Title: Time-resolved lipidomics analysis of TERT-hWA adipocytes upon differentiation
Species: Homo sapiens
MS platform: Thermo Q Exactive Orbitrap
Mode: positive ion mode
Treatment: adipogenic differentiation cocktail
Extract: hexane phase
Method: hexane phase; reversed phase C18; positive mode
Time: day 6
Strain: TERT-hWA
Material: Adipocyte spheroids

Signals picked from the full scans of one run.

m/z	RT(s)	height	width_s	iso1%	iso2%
689.5704	974	4.3e4	21	-	-
303.2898	974	4.2e4	110	-	-
788.6772	977	1.8e5	29	63	-
793.6335	977	1.7e5	29	56	-
409.2723	977	5.3e4	206	-	-
305.2455	977	3.7e4	50	-	-
258.1705	977	3.5e4	37	-	-
352.2335	980	4.3e4	125	-	-
838.7508	980	4.0e4	13	-	-
647.5595	982	2.0e5	16	40	-
757.5754	982	1.6e5	16	55	-
642.6044	982	8.7e4	16	54	-
429.2617	982	5.0e4	149	-	-
338.2324	982	4.3e4	21	-	-
448.3509	982	4.1e4	55	-	-
332.9994	982	4.1e4	42	-	-
277.2163	982	4.1e4	13	-	-
400.2977	982	3.9e4	19	-	-
740.7661	982	3.8e4	37	-	-
809.6074	985	6.0e4	24	-	-
462.1474	985	5.4e4	174	-	-
283.2261	985	4.3e4	238	-	-
375.2146	985	4.1e4	61	-	-
864.7095	988	1.4e5	16	55	-
819.6489	988	9.7e4	45	69	-
684.6149	988	6.0e4	21	-	-
385.1542	988	4.4e4	53	-	-
252.2173	988	4.4e4	42	-	-
476.9053	988	4.1e4	115	-	-
381.3414	988	3.9e4	18	-	-
352.9834	988	3.4e4	21	-	-
869.6644	990	1.3e5	16	62	-
885.6383	990	6.7e4	11	-	-
750.6622	993	8.7e4	26	-	-
776.6773	993	6.3e4	26	-	-
480.1584	993	4.2e4	58	-	-
755.6174	995	8.4e4	21	-	-
781.6328	995	6.2e4	21	-	-
312.2531	995	4.1e4	26	-	-
271.2271	995	3.6e4	42	-	-
895.7363	998	9.3e4	122	56	-
890.7819	998	8.4e4	125	-	-
349.0605	998	6.4e4	221	-	-
606.7877	998	4.8e4	307	-	-
426.8421	998	4.2e4	34	-	-
455.3141	1001	5.2e4	147	-	-
267.1207	1001	5.0e4	101	-	-
265.1422	1001	4.0e4	61	-	-
274.1647	1001	4.0e4	42	-	-
277.1418	1001	3.9e4	29	-	-
541.4512	1001	3.5e4	37	-	-
729.6014	1003	2.2e5	16	52	-
393.2994	1003	2.2e5	310	-	-
745.5750	1003	8.6e4	11	-	-
735.6299	1003	4.0e4	11	-	-
276.2174	1003	3.6e4	24	-	-
920.3126	1006	1.4e5	13	92	79
285.1313	1006	5.0e4	117	-	-
278.2694	1006	3.9e4	42	-	-
737.5741	1009	2.1e5	16	47	-
732.6181	1009	1.5e5	13	56	-
897.7532	1009	1.1e5	24	60	-
870.7253	1009	6.5e4	37	-	-
865.7696	1009	5.5e4	53	-	-
820.7786	1009	3.9e4	24	-	-
892.7958	1011	9.2e4	45	62	-
385.2354	1011	5.2e4	152	-	-
332.3314	1011	3.9e4	45	-	-
271.1888	1011	3.7e4	42	-	-
845.6641	1014	2.0e5	19	65	-
871.7354	1014	1.2e5	21	62	-
861.6381	1014	8.1e4	13	-	-
356.3891	1014	4.6e4	216	-	-
1054.2983	1017	2.4e5	13	-	-
866.7801	1017	1.2e5	19	63	-
721.5785	1017	7.5e4	11	-	-
429.8441	1017	5.0e4	34	-	-
267.2320	1017	4.5e4	34	-	-
330.3005	1017	4.3e4	103	-	-
334.8373	1017	3.9e4	37	-	-
996.7471	1019	1.9e5	16	82	-
968.7175	1019	1.5e5	13	90	-
814.6928	1019	1.4e5	19	55	-
909.6403	1019	1.3e5	13	-	-
930.6109	1019	1.1e5	27	-	-
891.7852	1019	6.3e4	117	-	-
999.6106	1019	5.6e4	11	-	-
434.7809	1019	5.4e4	26	-	-
304.3002	1019	4.4e4	32	-	-
750.6364	1022	1.2e5	16	-	-
393.2879	1022	6.4e4	61	-	-
787.8426	1022	4.6e4	34	-	-
863.6366	1025	8.8e4	27	-	-
736.5435	1025	3.9e4	42	-	-
268.1991	1025	3.5e4	24	-	-
735.6296	1027	2.0e5	13	55	-
874.7874	1027	8.3e4	11	-	-
332.8403	1027	3.8e4	122	-	-
1012.6942	1030	2.5e5	13	73	36
924.6511	1030	1.2e5	29	76	-
